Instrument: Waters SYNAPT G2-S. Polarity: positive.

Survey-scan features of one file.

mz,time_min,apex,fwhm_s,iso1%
436.345,8.22,1.1e3,44,-
271.190,8.22,9.3e2,28,-
300.888,8.22,3.8e2,20,-
339.214,8.22,3.4e2,28,-
307.154,8.22,1.8e2,25,-
135.118,8.22,1.6e2,36,-
321.204,8.30,9.9e2,20,-
329.209,8.30,8.1e2,33,-
126.960,8.30,4.6e2,108,-
335.129,8.30,3.8e2,40,-
250.178,8.30,2.6e2,28,-
207.136,8.30,2.1e2,25,-
133.931,8.30,1.8e2,43,-
445.313,8.36,1.4e3,20,-
319.225,8.36,5.4e2,51,-
315.193,8.36,3.8e2,41,-
132.057,8.36,2.8e2,32,-
263.199,8.44,1.7e3,23,-
133.064,8.44,1.5e3,64,-
339.159,8.44,5.9e2,28,-
174.091,8.44,3.8e2,81,-
250.187,8.44,3.3e2,36,-
365.231,8.44,3.2e2,36,-
353.175,8.44,1.6e2,28,-
322.273,8.50,5.0e2,20,-
100.511,8.50,4.7e2,88,-
156.043,8.50,4.4e2,80,-
383.308,8.50,4.4e2,44,-
215.089,8.50,4.0e2,23,-
381.110,8.58,2.1e3,20,-
163.076,8.58,1.1e3,12,-
379.246,8.58,8.1e2,28,-
293.209,8.58,5.6e2,76,-
383.186,8.58,4.5e2,28,-
163.098,8.58,3.1e2,40,-
207.174,8.58,2.7e2,23,-
274.169,8.58,2.0e2,28,-
561.360,8.63,1.2e3,25,28
605.386,8.63,1.0e3,28,-
395.242,8.63,4.3e2,25,-
